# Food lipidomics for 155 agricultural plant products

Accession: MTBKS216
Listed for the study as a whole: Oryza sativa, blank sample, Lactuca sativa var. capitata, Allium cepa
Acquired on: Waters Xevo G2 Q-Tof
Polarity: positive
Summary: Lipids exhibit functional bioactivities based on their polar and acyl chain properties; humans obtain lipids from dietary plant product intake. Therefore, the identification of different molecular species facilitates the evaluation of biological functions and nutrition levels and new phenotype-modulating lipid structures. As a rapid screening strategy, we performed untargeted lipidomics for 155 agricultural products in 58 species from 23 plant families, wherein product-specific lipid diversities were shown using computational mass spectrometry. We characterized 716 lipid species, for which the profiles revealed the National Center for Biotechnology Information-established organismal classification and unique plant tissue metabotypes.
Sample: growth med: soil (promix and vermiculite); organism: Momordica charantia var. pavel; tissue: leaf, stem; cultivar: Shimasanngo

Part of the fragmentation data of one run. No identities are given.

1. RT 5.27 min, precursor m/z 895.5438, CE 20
> 555.2205	75.29
> 556.2243	100.00
> 557.2228	55.71
> 583.2141	19.23
> 584.2175	24.38
> 614.2362	23.03
> 615.2397	86.28
> 616.2422	97.07
> 617.2439	48.39
> 895.5416	36.52

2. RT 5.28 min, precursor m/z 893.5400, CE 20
> 555.2227	100.00
> 556.2263	52.29
> 557.2252	23.28
> 583.2185	24.62
> 584.2217	14.15
> 614.2373	53.22
> 615.2426	95.70
> 616.2436	50.98
> 617.2429	20.35
> 893.5380	46.17

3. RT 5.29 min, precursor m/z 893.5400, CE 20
> 555.2226	100.00
> 556.2255	50.63
> 557.2241	24.11
> 583.2184	25.68
> 584.2193	14.12
> 614.2357	52.54
> 615.2425	99.07
> 616.2441	53.27
> 617.2448	20.45
> 893.5411	43.19

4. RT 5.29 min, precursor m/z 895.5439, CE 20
> 555.2226	73.49
> 556.2253	100.00
> 557.2247	51.90
> 583.2187	19.42
> 584.2186	25.34
> 614.2355	25.05
> 615.2411	83.84
> 616.2435	97.51
> 617.2434	47.66
> 895.5445	35.91

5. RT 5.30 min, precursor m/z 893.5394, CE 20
> 555.2230	100.00
> 556.2256	47.22
> 557.2245	23.67
> 583.2179	24.54
> 584.2209	13.00
> 614.2366	52.15
> 615.2424	97.41
> 616.2429	52.29
> 617.2439	19.91
> 893.5386	41.82

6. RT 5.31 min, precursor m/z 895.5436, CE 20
> 555.2230	78.47
> 556.2254	97.36
> 557.2252	52.73
> 583.2158	19.59
> 584.2202	25.05
> 614.2383	25.85
> 615.2410	86.23
> 616.2437	100.00
> 617.2434	50.73
> 895.5438	48.66

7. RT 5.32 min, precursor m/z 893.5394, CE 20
> 555.2227	96.92
> 556.2256	49.88
> 557.2251	23.57
> 583.2184	24.43
> 584.2194	12.12
> 614.2355	54.20
> 615.2419	100.00
> 616.2438	50.54
> 617.2443	21.83
> 893.5383	46.63

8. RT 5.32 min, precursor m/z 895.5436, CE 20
> 555.2218	74.07
> 556.2252	93.60
> 557.2246	51.66
> 583.2165	19.30
> 584.2186	26.54
> 614.2362	22.23
> 615.2402	87.06
> 616.2437	100.00
> 617.2430	46.75
> 895.5428	38.43

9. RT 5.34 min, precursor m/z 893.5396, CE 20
> 555.2232	95.51
> 556.2272	48.71
> 557.2231	23.29
> 583.2177	22.41
> 584.2219	12.07
> 614.2365	58.20
> 615.2429	100.00
> 616.2440	54.98
> 617.2438	21.24
> 893.5414	43.55

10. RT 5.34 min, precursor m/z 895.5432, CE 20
> 555.2222	73.54
> 556.2252	100.00
> 557.2236	51.95
> 583.2173	18.86
> 584.2195	24.51
> 614.2355	26.00
> 615.2425	85.64
> 616.2434	99.32
> 617.2422	51.07
> 895.5452	38.21

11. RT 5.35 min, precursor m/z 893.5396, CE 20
> 555.2225	97.85
> 556.2257	46.51
> 557.2232	22.90
> 583.2177	23.23
> 584.2213	10.74
> 614.2363	56.98
> 615.2424	100.00
> 616.2437	54.59
> 617.2429	19.26
> 893.5397	48.34

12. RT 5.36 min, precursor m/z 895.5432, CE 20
> 555.2221	70.21
> 556.2237	92.33
> 557.2224	50.54
> 583.2198	14.27
> 584.2193	19.93
> 614.2277	17.25
> 615.2397	82.32
> 616.2441	100.00
> 617.2405	48.90
> 895.5477	35.06

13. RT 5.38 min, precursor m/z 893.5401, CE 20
> 555.2241	100.00
> 556.2260	48.29
> 557.2248	21.17
> 583.2245	15.92
> 584.2191	13.28
> 614.2390	46.36
> 615.2436	97.41
> 616.2432	50.93
> 617.2430	21.48
> 893.5405	42.46

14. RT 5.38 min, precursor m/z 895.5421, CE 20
> 555.2232	62.26
> 556.2228	100.00
> 557.2060	18.15
> 557.2307	29.74
> 584.2256	19.67
> 614.2400	18.40
> 615.2460	72.56
> 616.2455	88.67
> 617.2426	46.36
> 895.5458	31.27

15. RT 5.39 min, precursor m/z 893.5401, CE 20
> 555.2224	100.00
> 556.2227	45.63
> 557.2255	20.41
> 583.2130	18.16
> 584.2173	12.81
> 614.2350	51.27
> 615.2415	99.41
> 616.2438	49.39
> 617.2407	19.10
> 893.5398	47.02

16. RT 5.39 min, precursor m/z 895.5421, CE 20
> 555.2092	35.23
> 555.2261	76.37
> 556.2272	96.39
> 557.2083	19.27
> 557.2294	47.85
> 614.2350	26.49
> 615.2394	72.75
> 616.2478	100.00
> 617.2436	43.68
> 895.5399	42.43

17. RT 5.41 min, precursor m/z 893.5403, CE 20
> 555.2217	100.00
> 556.2253	45.73
> 557.2218	21.98
> 583.2099	21.57
> 584.2292	10.13
> 614.2349	32.08
> 615.2429	92.97
> 616.2431	36.67
> 617.2455	17.99
> 893.5415	31.05

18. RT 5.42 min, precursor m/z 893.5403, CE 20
> 555.2249	100.00
> 556.2302	40.62
> 557.2264	22.47
> 583.2138	27.05
> 584.2210	8.25
> 614.2325	28.49
> 615.2409	73.54
> 615.2631	24.33
> 616.2449	42.77
> 893.5492	39.31

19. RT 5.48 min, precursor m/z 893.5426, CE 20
> 555.2203	100.00
> 556.2093	20.51
> 556.2315	32.45
> 583.2176	22.16
> 614.2386	55.18
> 615.2416	98.00
> 616.2347	29.22
> 616.2578	18.43
> 617.2479	23.45
> 893.5439	60.06

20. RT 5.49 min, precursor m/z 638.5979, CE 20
> 122.0921	25.76
> 262.2574	11.72
> 298.2774	10.71
> 339.2915	100.00
> 340.3014	16.22
> 603.5345	21.96
> 604.5377	22.81
> 620.5753	18.23
> 620.6075	61.96
> 621.6005	37.26

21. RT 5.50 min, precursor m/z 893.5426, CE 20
> 555.2218	100.00
> 556.2267	43.14
> 557.2358	29.54
> 583.2117	14.75
> 614.2362	43.16
> 615.2391	59.47
> 615.2655	20.98
> 616.2113	11.63
> 616.2504	25.66
> 893.5381	36.13

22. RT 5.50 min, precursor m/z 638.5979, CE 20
> 151.1411	9.61
> 221.2286	7.57
> 262.2556	16.19
> 280.2618	10.80
> 339.2869	100.00
> 340.2908	36.33
> 585.5769	9.96
> 603.5054	10.27
> 603.5331	20.74
> 620.6170	16.94

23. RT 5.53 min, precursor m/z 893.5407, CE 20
> 481.1873	5.93
> 555.2217	92.09
> 556.2228	45.90
> 556.2470	11.49
> 557.2295	18.30
> 583.2162	4.99
> 614.2397	99.27
> 615.2431	100.00
> 616.2383	43.41
> 617.2465	14.37

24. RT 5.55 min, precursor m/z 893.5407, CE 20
> 481.1761	3.07
> 481.2048	3.00
> 555.2228	74.90
> 556.2264	38.82
> 557.2247	16.46
> 614.2347	100.00
> 615.2402	95.17
> 616.2399	46.44
> 617.2430	11.73
> 893.5396	18.96

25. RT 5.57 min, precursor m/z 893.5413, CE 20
> 481.1867	5.74
> 482.1883	3.55
> 555.2244	73.39
> 556.2236	36.43
> 557.2240	17.32
> 614.2368	100.00
> 615.2409	97.80
> 616.2434	47.56
> 617.2431	16.49
> 893.5418	20.51

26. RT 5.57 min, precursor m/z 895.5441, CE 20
> 555.2224	46.66
> 556.2247	56.05
> 557.2242	30.05
> 558.2286	9.14
> 614.2378	54.79
> 615.2388	100.00
> 616.2404	85.50
> 617.2419	35.47
> 618.2443	8.51
> 895.5479	14.66

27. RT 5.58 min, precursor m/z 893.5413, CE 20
> 481.1867	5.99
> 555.2233	67.72
> 556.2260	36.96
> 557.2237	16.94
> 583.2191	2.70
> 614.2354	100.00
> 615.2399	92.68
> 616.2415	49.54
> 617.2451	14.76
> 893.5396	21.61

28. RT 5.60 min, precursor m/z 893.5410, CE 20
> 481.1862	6.81
> 482.1893	3.78
> 555.2238	66.31
> 556.2250	35.23
> 557.2231	17.04
> 614.2354	100.00
> 615.2412	89.36
> 616.2397	44.04
> 617.2426	12.73
> 893.5403	19.27

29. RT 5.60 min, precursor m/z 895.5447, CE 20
> 555.2241	38.87
> 556.2255	54.88
> 557.2235	30.32
> 558.2324	7.29
> 614.2375	50.68
> 615.2399	100.00
> 616.2395	87.50
> 617.2426	36.13
> 618.2452	8.27
> 895.5541	15.08

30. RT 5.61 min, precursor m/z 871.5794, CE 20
> 533.2590	22.29
> 592.2604	34.13
> 593.2782	100.00
> 594.2982	25.63
> 595.2691	21.94
> 685.5960	26.51
> 685.6174	69.63
> 686.6167	49.83
> 687.6227	36.65
> 871.5740	88.04

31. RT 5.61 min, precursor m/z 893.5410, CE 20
> 481.1876	6.61
> 482.1876	3.18
> 555.2231	65.77
> 556.2256	31.32
> 557.2255	15.62
> 614.2352	100.00
> 615.2397	89.65
> 616.2423	45.87
> 617.2424	11.59
> 893.5406	18.46

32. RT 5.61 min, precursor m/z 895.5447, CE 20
> 555.2242	43.85
> 556.2260	55.22
> 557.2218	30.96
> 558.2283	9.12
> 614.2369	45.92
> 615.2398	100.00
> 616.2422	78.91
> 617.2443	30.71
> 618.2480	7.53
> 895.5464	12.37

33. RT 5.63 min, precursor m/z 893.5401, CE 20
> 481.1887	5.96
> 482.1968	3.75
> 555.2236	60.69
> 556.2254	31.47
> 557.2255	15.15
> 614.2361	100.00
> 615.2409	89.31
> 616.2408	45.12
> 617.2451	12.25
> 893.5423	20.64

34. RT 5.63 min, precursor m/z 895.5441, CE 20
> 482.1898	7.44
> 555.2225	45.73
> 556.2260	56.79
> 557.2226	32.64
> 558.2314	6.98
> 614.2377	52.05
> 615.2396	100.00
> 616.2431	90.43
> 617.2447	32.15
> 895.5405	13.48

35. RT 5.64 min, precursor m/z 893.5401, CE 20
> 481.1716	3.53
> 481.1907	4.20
> 555.2236	63.62
> 556.2267	31.42
> 557.2249	15.41
> 614.2360	100.00
> 615.2406	87.01
> 616.2431	46.78
> 617.2449	15.80
> 893.5421	22.36

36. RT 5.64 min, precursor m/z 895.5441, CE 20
> 481.1819	8.83
> 555.2247	46.75
> 556.2253	53.32
> 557.2259	26.05
> 558.2211	7.75
> 614.2338	49.17
> 615.2399	100.00
> 616.2405	84.33
> 617.2437	33.54
> 895.5490	11.90

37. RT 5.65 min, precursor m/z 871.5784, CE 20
> 533.2525	30.32
> 534.2634	11.70
> 592.2642	25.73
> 593.2737	100.00
> 594.2737	26.78
> 594.3004	14.28
> 685.6133	31.37
> 686.6068	22.90
> 687.6207	25.88
> 871.5717	82.62

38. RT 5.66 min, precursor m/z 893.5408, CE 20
> 481.1856	5.64
> 482.1951	3.00
> 555.2243	66.80
> 556.1957	5.38
> 556.2294	29.88
> 557.2214	11.44
> 614.2321	100.00
> 615.2408	91.70
> 616.2416	47.39
> 617.2404	11.51

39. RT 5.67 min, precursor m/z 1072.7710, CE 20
> 187.1427	5.11
> 237.2246	4.60
> 239.2371	24.04
> 313.2747	17.96
> 447.2340	7.20
> 465.2504	100.00
> 466.2556	26.93
> 573.4796	7.52
> 591.4910	6.78
> 1072.7708	17.37

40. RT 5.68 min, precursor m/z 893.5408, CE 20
> 481.1770	8.57
> 482.1961	7.70
> 555.1929	14.16
> 555.2216	73.34
> 556.2216	29.47
> 557.2175	11.25
> 614.2369	100.00
> 615.2432	95.17
> 616.2389	48.71
> 893.5354	27.88

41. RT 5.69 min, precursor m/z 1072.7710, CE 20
> 239.2347	26.27
> 239.2466	5.35
> 313.2738	13.45
> 447.2449	6.93
> 465.2481	100.00
> 466.2413	8.30
> 466.2596	11.46
> 467.2594	5.37
> 777.5245	5.03
> 799.5069	5.75

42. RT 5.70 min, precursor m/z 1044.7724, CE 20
> 123.0560	4.65
> 141.0016	5.61
> 239.2355	37.94
> 240.2422	5.50
> 335.2547	19.23
> 397.2550	15.44
> 415.2656	100.00
> 416.2711	21.08
> 613.4914	5.43
> 1044.7678	17.55

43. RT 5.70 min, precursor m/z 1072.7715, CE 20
> 124.1125	12.39
> 209.0120	6.95
> 239.2354	27.25
> 313.2745	7.80
> 447.2407	8.12
> 465.2270	31.18
> 465.2526	100.00
> 466.2535	32.76
> 574.4057	9.11
> 799.4996	6.60

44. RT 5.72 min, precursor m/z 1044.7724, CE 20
> 239.2381	58.20
> 261.2153	12.45
> 335.2561	30.18
> 397.2473	13.38
> 415.2692	100.00
> 416.2683	30.42
> 437.2576	10.14
> 595.4781	10.38
> 613.4892	9.46
> 1044.7820	26.78

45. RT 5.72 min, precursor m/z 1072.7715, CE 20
> 239.2365	28.71
> 313.2717	9.05
> 335.2622	8.64
> 465.1934	6.58
> 465.2488	100.00
> 465.2884	10.18
> 466.0043	8.58
> 466.2517	25.51
> 574.4943	9.19
> 1072.7678	13.27

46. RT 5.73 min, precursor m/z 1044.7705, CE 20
> 109.1058	9.99
> 239.2359	56.45
> 261.2157	17.66
> 313.2719	27.86
> 335.2555	36.30
> 415.2640	100.00
> 416.2631	21.56
> 437.2465	11.78
> 591.5010	9.71
> 614.4842	13.67

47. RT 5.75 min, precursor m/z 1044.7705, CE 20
> 239.2382	21.59
> 261.2196	12.81
> 313.2723	19.36
> 335.2551	23.34
> 355.2265	13.06
> 415.2666	100.00
> 416.2779	16.72
> 419.2472	16.91
> 437.2563	24.05
> 573.4888	12.73

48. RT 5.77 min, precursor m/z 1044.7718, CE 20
> 239.2352	29.42
> 259.1967	30.15
> 261.2216	44.02
> 335.2453	44.02
> 335.2614	35.38
> 345.2582	27.66
> 415.2574	45.87
> 415.2758	53.42
> 437.2408	37.67
> 1044.7765	100.00

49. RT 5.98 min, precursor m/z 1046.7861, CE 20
> 135.1155	10.69
> 239.2333	48.63
> 313.2698	20.76
> 335.2584	18.53
> 336.2497	11.98
> 337.2705	20.94
> 415.2647	100.00
> 416.2427	10.83
> 416.2787	14.87
> 439.2603	24.85

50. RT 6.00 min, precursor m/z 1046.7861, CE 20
> 141.0168	13.72
> 239.2347	27.22
> 239.2453	10.08
> 240.2352	10.40
> 313.2754	10.49
> 335.2541	11.47
> 337.2803	10.97
> 415.2646	100.00
> 416.2904	11.94
> 439.2802	14.05

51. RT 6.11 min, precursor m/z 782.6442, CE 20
> 109.0978	41.02
> 123.1210	30.54
> 149.1325	31.23
> 151.0824	69.92
> 175.1137	27.27
> 184.0750	100.00
> 189.0946	29.37
> 204.1792	27.05
> 231.1421	23.32
> 340.2982	19.81

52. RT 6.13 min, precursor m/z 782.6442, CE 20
> 109.1052	30.81
> 121.1009	24.41
> 123.1208	16.39
> 149.1338	23.07
> 151.0770	100.00
> 173.1297	28.98
> 175.1455	16.88
> 184.0659	44.14
> 184.0780	68.60
> 217.1871	21.40

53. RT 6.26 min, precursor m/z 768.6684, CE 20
> 109.0989	9.74
> 121.0995	8.16
> 123.1155	3.89
> 135.1197	5.53
> 137.1347	6.59
> 149.1333	4.73
> 151.0751	100.00
> 152.0810	10.56
> 206.1765	5.97
> 692.6199	8.02

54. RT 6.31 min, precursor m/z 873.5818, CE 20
> 533.2535	26.06
> 534.2578	23.17
> 535.2661	4.02
> 592.2697	15.14
> 593.2730	95.23
> 594.2776	100.00
> 595.2828	19.76
> 871.5465	7.09
> 871.5793	18.01
> 873.5833	34.71

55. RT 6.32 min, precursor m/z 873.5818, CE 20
> 533.2554	25.84
> 534.2543	24.95
> 535.2611	3.53
> 592.2704	17.08
> 593.2753	100.00
> 594.2770	98.83
> 595.2766	23.46
> 596.2848	3.66
> 871.5714	22.03
> 873.5805	35.04

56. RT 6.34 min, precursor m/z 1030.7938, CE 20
> 239.2296	20.25
> 261.2209	16.27
> 335.2602	100.00
> 336.2664	21.77
> 383.2827	27.32
> 401.2918	31.74
> 595.4570	16.22
> 613.4778	39.18
> 613.4976	17.88
> 1030.7864	47.90

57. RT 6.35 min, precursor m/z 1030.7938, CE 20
> 239.2340	18.84
> 335.2603	100.00
> 336.2579	17.61
> 383.2617	17.98
> 383.2833	16.33
> 401.2890	35.94
> 595.4779	13.88
> 613.4863	37.43
> 614.5013	16.21
> 1030.7963	50.83

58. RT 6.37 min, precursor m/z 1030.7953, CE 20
> 239.2305	16.10
> 335.2553	100.00
> 336.2526	21.85
> 337.2707	20.43
> 383.2810	19.92
> 401.2878	24.72
> 595.4735	30.81
> 613.4800	45.04
> 614.4927	27.20
> 1030.7887	32.13

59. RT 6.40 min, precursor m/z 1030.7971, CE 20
> 135.1172	14.17
> 239.2407	19.59
> 243.2075	11.44
> 335.2567	100.00
> 337.2733	15.50
> 383.2891	10.78
> 595.4446	38.06
> 613.4761	23.63
> 614.4895	15.06
> 1030.7957	43.87

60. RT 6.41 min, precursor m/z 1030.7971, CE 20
> 239.2455	34.03
> 335.2554	100.00
> 336.2651	12.94
> 383.2791	24.29
> 401.2724	12.23
> 401.2896	23.96
> 402.2859	10.39
> 613.4874	59.38
> 998.8097	11.70
> 1030.7899	47.14
